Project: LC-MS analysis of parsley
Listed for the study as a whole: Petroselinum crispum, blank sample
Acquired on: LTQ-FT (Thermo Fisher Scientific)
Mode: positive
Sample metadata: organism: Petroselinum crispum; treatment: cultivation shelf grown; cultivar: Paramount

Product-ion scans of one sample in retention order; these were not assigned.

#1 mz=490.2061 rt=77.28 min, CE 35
large, > 40 %: [483.075,481.136,450.507,407.258,394.923,373.128,248.765]
medium, 10–40 %: [483.186,480.819,474.933,474.810,474.791,451.699,451.544,312.779,312.704,302.987,238.757,212.216,152.930,152.157,152.145]

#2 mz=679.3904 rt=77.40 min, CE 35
large, > 40 %: [614.744,612.649,562.955,561.197,520.726,519.213,516.978]
medium, 10–40 %: [671.966,671.742,615.798,610.569,562.606,560.663,560.326,535.975,520.340,518.839,518.092,488.046,450.504,376.682,326.686]

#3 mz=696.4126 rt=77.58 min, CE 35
large, > 40 %: [614.322,562.956,562.075,560.323,517.719,516.974]
medium, 10–40 %: [650.739,563.838,561.197,550.984,519.211,517.846,494.562,488.528,483.723,482.103,479.849,450.508,449.940,437.287,420.276,234.113]

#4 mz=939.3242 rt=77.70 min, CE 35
large, > 40 %: [843.109,748.649,691.120,614.747,612.649,562.074,560.325,517.722]
medium, 10–40 %: [840.124,839.172,749.202,748.862,671.975,612.323,595.894,595.625,562.744,518.095,516.978,483.723,480.817,394.926]

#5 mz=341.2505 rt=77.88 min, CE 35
large, > 40 %: [325.256]
medium, 10–40 %: [324.243]
small, ≤ 10 %: [326.213,307.286,307.245,284.201,258.845,248.245,247.242,247.189,224.248]

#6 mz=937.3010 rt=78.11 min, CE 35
large, > 40 %: [843.098,750.214,691.119,677.016,673.233,614.746,614.349,560.325,518.839,517.721,516.982,483.725,394.927]
medium, 10–40 %: [921.483,846.091,845.089,843.309,563.836,560.766,552.927,521.098,480.173]

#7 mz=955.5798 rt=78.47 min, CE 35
large, > 40 %: [921.507,750.211,748.642,677.028,673.229,671.971,610.575,520.716,519.215]
medium, 10–40 %: [946.280,846.086,845.626,789.436,788.268,563.843,563.516,530.051,520.856,520.658,475.180,445.898,445.784]

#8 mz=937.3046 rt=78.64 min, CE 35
large, > 40 %: [771.241,677.024,614.745,614.323,612.651,562.953,561.196,519.214,517.719,516.976,481.137]
medium, 10–40 %: [799.235,691.118,673.235,589.713,563.837,560.325,549.203,518.841,518.092,517.589,516.239]

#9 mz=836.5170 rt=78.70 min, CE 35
large, > 40 %: [691.113,677.026,614.738,612.648,561.197,560.328,517.719,516.977]
medium, 10–40 %: [691.781,673.220,653.386,562.958,561.631,535.994,522.658,519.516,519.345,516.234,498.858,450.788,450.507,325.232]

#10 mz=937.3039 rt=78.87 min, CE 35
large, > 40 %: [847.075,843.102,750.212,748.649,673.223,671.951,610.561,516.974]
medium, 10–40 %: [746.650,693.626,691.112,677.024,610.149,609.885,591.862,559.882,517.587,494.980,450.508,398.098,332.747,329.102]

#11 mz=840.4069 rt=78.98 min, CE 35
large, > 40 %: [711.370]
medium, 10–40 %: [750.213,748.646,694.346,673.221,615.798,614.745,610.571,565.298,562.956,519.214,517.719,481.139,394.912]
small, ≤ 10 %: [765.389,691.080,562.522,561.197,518.837,516.981,483.722,480.497]

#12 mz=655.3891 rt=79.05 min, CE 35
large, > 40 %: [614.329,562.078,560.324,552.922,519.216,517.723,516.975]
medium, 10–40 %: [615.793,615.264,614.759,614.023,540.577,520.718,520.342,520.215,518.843,518.702,483.074,480.494,394.938,258.161,258.138]

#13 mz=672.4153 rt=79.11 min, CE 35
large, > 40 %: [614.315,610.567,561.201,519.214,516.976]
medium, 10–40 %: [619.339,619.257,619.123,615.798,615.715,615.555,561.079,530.378,521.972,521.722,519.476,517.596,481.134,425.130,303.914,303.867,303.784]

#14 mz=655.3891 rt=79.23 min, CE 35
large, > 40 %: [614.745,614.328,562.076,516.977]
medium, 10–40 %: [637.399,610.570,563.835,562.806,561.201,560.327,559.894,545.182,519.973,518.836,518.467,517.607,517.461,480.923,480.495,480.177,394.929]
small, ≤ 10 %: [502.484]

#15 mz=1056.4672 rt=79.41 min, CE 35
large, > 40 %: [1038.461,967.423,964.837,764.322,747.086,617.264,614.318,562.956,560.325,519.216,518.465,394.922]
medium, 10–40 %: [1020.464,959.678,615.789,614.745,520.839,518.843,517.716,516.974,483.072,480.492]

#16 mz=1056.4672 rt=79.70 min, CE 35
large, > 40 %: [1039.468,765.322]
medium, 10–40 %: [1021.447,967.425,962.253,928.440,892.415,847.086,764.317,747.310,691.088,677.028,636.281,618.268,617.265,614.741,517.722,516.977]
small, ≤ 10 %: [750.211,600.260,599.253,560.321]

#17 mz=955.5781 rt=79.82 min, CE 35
large, > 40 %: [691.092,614.305,478.294]
medium, 10–40 %: [841.137,826.460,750.207,673.226,614.750,612.646,610.573,564.290,563.834,561.197,560.762,560.326,519.215,518.839,518.465,482.756,482.431,479.360,394.915]

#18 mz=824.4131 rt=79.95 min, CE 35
large, > 40 %: [806.410,747.097,691.083,614.304,562.075,561.202,552.852,519.214]
medium, 10–40 %: [742.940,677.365,613.702,610.572,565.603,563.831,560.761,560.323,519.587,518.840,518.464,516.230,481.141,449.121]

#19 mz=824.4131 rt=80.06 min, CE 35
large, > 40 %: [806.411,750.211,691.108,677.364,612.653,563.836,561.196,519.212,518.841,518.464,516.980,483.724,274.104]
medium, 10–40 %: [783.130,747.092,673.230,665.370,614.306,523.136,482.202,482.108,353.100]

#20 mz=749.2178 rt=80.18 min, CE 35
large, > 40 %: [614.322,612.653,562.956,555.165]
medium, 10–40 %: [713.244,691.111,610.569,586.278,563.838,561.195,560.746,556.555,518.201,516.978,516.863,509.839,479.856,449.945,394.924,353.755,303.711]
small, ≤ 10 %: [561.989]

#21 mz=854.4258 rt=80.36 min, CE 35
large, > 40 %: [836.420,693.359]
medium, 10–40 %: [779.398,725.386,707.378,677.024,675.349,547.343,394.908]
small, ≤ 10 %: [847.074,846.077,843.389,837.418,836.158,726.386,694.352,614.735,548.349,488.679,437.112,368.365,307.841]

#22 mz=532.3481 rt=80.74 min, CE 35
large, > 40 %: [518.090,517.722,497.312,481.137,394.906,353.268]
medium, 10–40 %: [527.728,520.091,519.965,519.596,519.215,518.550,516.728,516.532,515.877,502.551,490.000,483.723,482.437,477.942,433.718,255.771]

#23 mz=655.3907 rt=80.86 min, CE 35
large, > 40 %: [612.648,563.834,561.199,520.723,518.842,518.467,518.096,517.718,516.976,483.724,479.851,270.063]
medium, 10–40 %: [612.384,561.376,520.493,519.465,516.235,479.579,433.697,383.059,210.099,188.223]

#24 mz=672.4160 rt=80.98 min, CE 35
large, > 40 %: [614.308,563.837,562.956,560.325,552.858,519.214,517.721,394.916]
medium, 10–40 %: [621.565,613.697,613.332,610.570,562.837,561.211,560.766,520.342,518.968,518.222,481.134,479.851,430.858,229.795]

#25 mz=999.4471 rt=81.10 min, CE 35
large, > 40 %: [959.682,673.225,614.747,614.315,560.327,519.216,517.719,516.972,394.922]
medium, 10–40 %: [981.464,964.845,847.070,845.090,840.163,691.073,615.794,612.646,562.516,561.195,483.725,479.856,425.276]

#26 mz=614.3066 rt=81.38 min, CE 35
large, > 40 %: [610.568,563.842,561.202,519.214,516.975]
medium, 10–40 %: [614.301,578.821,562.959,562.513,560.323,553.806,538.987,519.584,519.447,519.341,518.943,518.093,516.715,480.495,394.907,294.311,283.834]

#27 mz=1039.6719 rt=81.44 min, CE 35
large, > 40 %: [967.411,748.643,675.751,614.307,610.569,562.954,561.200,517.716,516.974,483.720,481.132,394.916]
medium, 10–40 %: [966.135,846.097,843.114,839.152,747.098,614.744,520.714,518.844,483.072,480.493]

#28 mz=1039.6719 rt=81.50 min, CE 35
large, > 40 %: [520.338]
medium, 10–40 %: [703.403,521.342,502.328]
small, ≤ 10 %: [964.825,704.405,614.295,535.358,534.354,522.344,517.719,503.332]

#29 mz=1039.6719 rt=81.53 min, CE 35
large, > 40 %: [964.828,962.251,614.306,561.201,517.719,516.975,394.912]
medium, 10–40 %: [967.416,967.242,965.259,845.084,839.153,767.748,747.095,673.222,610.572,607.095,563.830,561.633,520.968,519.590,496.391]

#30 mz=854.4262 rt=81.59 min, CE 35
large, > 40 %: [836.421,725.388,707.375,693.356,547.343]
medium, 10–40 %: [847.085,779.402,675.757,673.227,671.969,614.752,610.571,563.834,562.957,562.522,561.204,520.716,516.978,482.101,481.138,394.925]
small, ≤ 10 %: [521.711]

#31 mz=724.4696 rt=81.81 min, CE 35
large, > 40 %: [498.334]
medium, 10–40 %: [673.225,614.325,612.649,610.572,562.953,560.326,518.838,517.722,516.979,481.184,481.147]
small, ≤ 10 %: [631.052,614.276,562.853,518.464,514.719,502.375,489.104,482.099,471.191,451.950]

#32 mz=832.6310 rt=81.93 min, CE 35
large, > 40 %: [496.358]
medium, 10–40 %: [614.307,517.722]
small, ≤ 10 %: [747.095,676.834,673.223,613.684,562.957,561.198,560.328,520.218,518.100,496.209,485.268,482.423,481.140,450.506,449.718,419.272,270.881,237.151]

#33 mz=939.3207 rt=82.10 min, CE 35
large, > 40 %: [847.056,750.210,675.752,614.741,612.651,610.573,562.074,561.200,519.214,518.837,517.723,483.074,481.139,480.498]
medium, 10–40 %: [843.101,839.177,751.764,671.974,613.696,560.765,559.895,483.725]

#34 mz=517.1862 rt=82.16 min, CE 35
large, > 40 %: [481.135,323.128]
medium, 10–40 %: [480.899,479.860,467.738,452.430,448.731,432.301,394.853,308.351,291.144,291.103,291.067,272.781,272.745,201.922,166.183,166.149,163.838,163.805]
small, ≤ 10 %: [482.971,479.974]

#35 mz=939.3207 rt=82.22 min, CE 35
large, > 40 %: [801.254,750.211,612.650,562.954,517.721]
medium, 10–40 %: [874.471,845.097,843.102,840.311,839.153,802.267,663.356,663.179,610.575,520.720,520.219,518.838,518.096,516.980,480.822,480.497,450.511]

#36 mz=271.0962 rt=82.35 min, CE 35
large, > 40 %: [203.034]

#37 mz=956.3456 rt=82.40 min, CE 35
large, > 40 %: [750.213,673.233,614.315,610.573,562.955,519.214,517.721]
medium, 10–40 %: [839.163,838.174,749.414,671.967,615.792,610.252,561.199,518.847,517.599,517.354,516.976,508.564,479.854,450.509,313.211]

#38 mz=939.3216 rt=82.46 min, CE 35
large, > 40 %: [747.095,614.299,610.578,562.957,560.324,517.723]
medium, 10–40 %: [885.088,836.011,803.058,802.257,755.834,673.225,631.849,615.800,612.645,564.713,562.514,560.754,518.461,518.098,517.594,420.847]

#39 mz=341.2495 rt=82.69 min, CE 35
large, > 40 %: [324.195,323.240]
medium, 10–40 %: [312.196,296.201,282.185,247.242]
small, ≤ 10 %: [323.211,313.226,305.229,299.213,258.185,256.169,245.157,243.113,231.141,229.097,217.126,203.109,161.063,149.132,147.047,135.117]

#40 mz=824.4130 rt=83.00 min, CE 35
large, > 40 %: [748.652,747.089,675.759,673.226,614.368,613.698,612.650,564.724,516.973,479.851,450.507]
medium, 10–40 %: [690.048,671.966,632.399,615.794,614.295,537.577,516.234,491.529,450.226,407.994,396.395]

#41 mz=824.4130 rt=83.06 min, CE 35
large, > 40 %: [807.410,806.407]
medium, 10–40 %: [789.400,788.398,713.363,659.352,274.103]
small, ≤ 10 %: [808.413,731.373,714.365,677.361,660.352,644.339,612.648,562.953,562.076,520.210,515.300,513.282,481.311,329.157,295.169]

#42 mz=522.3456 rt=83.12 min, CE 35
large, > 40 %: [184.073]
medium, 10–40 %: [507.254,507.083,506.963,504.340,503.373,503.316,503.190,502.393,456.766,456.551,436.747,399.125,372.734,365.157,282.292,244.067,240.044,239.996,221.822,163.831,143.826]

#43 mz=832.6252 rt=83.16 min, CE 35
large, > 40 %: [496.358]
medium, 10–40 %: [419.274]
small, ≤ 10 %: [747.091,675.759,673.217,671.974,614.744,614.330,563.836,562.953,560.322,518.090,517.720,481.139]

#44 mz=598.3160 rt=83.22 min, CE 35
large, > 40 %: [262.051]
medium, 10–40 %: [580.307,562.079,559.450,519.215,518.092,517.720,516.973,439.240,438.740,184.966,182.084]
small, ≤ 10 %: [519.456,481.134,480.167,447.275,429.758,429.727,429.666,337.275,244.042,181.976]

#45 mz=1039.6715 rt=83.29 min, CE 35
large, > 40 %: [520.341]
medium, 10–40 %: [964.840,623.441,519.216,502.331]
small, ≤ 10 %: [967.430,921.467,839.165,750.208,614.747,613.701,560.327,559.448,534.357,520.594,519.591,518.844,518.090,517.722,481.140,449.385,351.773]

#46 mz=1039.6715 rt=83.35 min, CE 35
large, > 40 %: [520.341]
medium, 10–40 %: [623.442,614.744,614.306,519.215,502.330]
small, ≤ 10 %: [967.438,843.106,613.695,562.956,562.074,560.756,560.323,534.354,521.348,520.715,520.510,519.592,516.974,516.228,481.138,450.511]

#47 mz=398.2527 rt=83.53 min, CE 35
large, > 40 %: [391.955,387.380,387.321,303.195,271.176,271.094,271.048,251.102,202.778,199.943,149.084,133.038,106.134]
medium, 10–40 %: [309.006,212.970,133.054,133.050]

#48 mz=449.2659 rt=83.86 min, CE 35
large, > 40 %: [445.503,410.745,375.114,301.988,256.767,236.901,220.743,202.014,171.054,171.026,158.919,155.887,143.915]
medium, 10–40 %: [410.788,197.207]

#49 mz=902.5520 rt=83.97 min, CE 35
large, > 40 %: [677.027,614.308,519.216]
medium, 10–40 %: [749.459,747.097,675.464,673.229,614.745,563.836,562.074,556.389,520.719,520.332,519.588,517.718,517.591,516.975,516.234,483.733,481.467,481.141,420.194]

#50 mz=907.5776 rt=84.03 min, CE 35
large, > 40 %: [843.114,747.084,614.741,562.954,562.075,517.720,480.495]
medium, 10–40 %: [847.071,841.118,835.906,759.687,745.526,729.681,638.193,560.326,520.722,519.387,518.843,518.203,517.352,516.368,516.236]

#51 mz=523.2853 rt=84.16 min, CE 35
large, > 40 %: [337.274]
medium, 10–40 %: [338.278]
small, ≤ 10 %: [504.275]

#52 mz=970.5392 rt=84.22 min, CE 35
large, > 40 %: [959.687,750.211,614.310,562.952,519.216]
medium, 10–40 %: [967.415,962.241,921.451,847.059,846.068,845.062,671.966,614.739,610.569,563.835,560.325,520.219,520.091,516.978,516.229,481.780,481.140]

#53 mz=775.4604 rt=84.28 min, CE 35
large, > 40 %: [533.298]
medium, 10–40 %: [517.723]
small, ≤ 10 %: [747.093,677.014,675.754,662.792,662.517,643.438,614.324,612.646,610.574,563.838,562.514,562.075,548.413,543.659,519.217,518.467,516.981,516.272,483.728,480.349]

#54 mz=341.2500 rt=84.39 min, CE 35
large, > 40 %: [323.241]
medium, 10–40 %: [165.817,158.934,139.110,139.095,107.982,90.098]
small, ≤ 10 %: [332.838,323.106,237.233,237.221,229.777,205.999,171.220,154.915,154.909,125.018]

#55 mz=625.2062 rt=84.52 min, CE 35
large, > 40 %: [614.744,614.305,562.956,562.074,516.977,487.140]
medium, 10–40 %: [610.579,564.287,564.110,563.845,562.517,520.343,520.079,518.839,518.087,504.140,483.725,424.845,374.440,313.335,312.868,245.269]

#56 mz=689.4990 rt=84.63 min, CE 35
large, > 40 %: [614.745,614.315,612.651,610.574,519.213,517.721,516.975]
medium, 10–40 %: [615.797,552.729,552.570,518.554,517.480,516.306,516.234,502.728,502.341,497.705,330.272,312.176,275.161,234.967,183.014]

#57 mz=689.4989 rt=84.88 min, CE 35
large, > 40 %: [614.742,614.313,612.648,610.569,519.216,517.723,516.975]
medium, 10–40 %: [677.224,677.036,609.598,600.342,560.332,538.782,520.713,482.272,482.101,481.021,430.258,363.939,344.764,303.789,188.799]

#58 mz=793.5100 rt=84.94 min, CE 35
large, > 40 %: [750.206,747.103,675.754,610.574,562.957,519.214,517.717,481.780,481.135]
medium, 10–40 %: [677.027,674.488,671.969,612.648,563.838,552.842,520.721,518.095,501.015,483.500,483.072,450.787,217.032]

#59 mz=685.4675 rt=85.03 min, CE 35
large, > 40 %: [614.742,614.317,517.720,516.977]
medium, 10–40 %: [675.753,674.489,610.573,601.386,563.833,561.200,560.758,560.326,538.290,538.140,520.230,519.961,518.840,518.216,483.726,482.105,481.779,382.675]

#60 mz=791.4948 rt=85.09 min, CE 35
large, > 40 %: [677.023,675.753,614.747,562.077,561.203,560.325,559.454,519.214,518.465]
medium, 10–40 %: [741.758,671.962,669.829,563.979,563.836,532.492,518.843,518.084,517.958,517.353,460.563,274.173,238.776]

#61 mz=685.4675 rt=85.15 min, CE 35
large, > 40 %: [493.380]
medium, 10–40 %: [614.286,562.077,519.213,518.091,494.382]
small, ≤ 10 %: [613.698,610.566,560.763,560.328,518.465,517.719,517.602,516.742,515.875,502.668,481.786,479.851,451.242,431.087,430.089,394.892]

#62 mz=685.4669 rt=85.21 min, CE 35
large, > 40 %: [677.024,675.757,612.654,563.838,561.200,560.330,519.216,517.724,483.723]
medium, 10–40 %: [615.790,614.272,610.572,562.517,520.719,520.087,519.588,518.847,482.111,481.868,481.784,480.174,226.018]

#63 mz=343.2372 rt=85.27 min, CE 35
large, > 40 %: [286.207,285.204,244.116]
medium, 10–40 %: [328.218,284.200,274.208,273.204,246.132,245.118,243.113,206.100,205.097,187.094,186.091]
small, ≤ 10 %: [327.215,260.148,247.135,234.132,231.194,229.105,220.116,201.110]
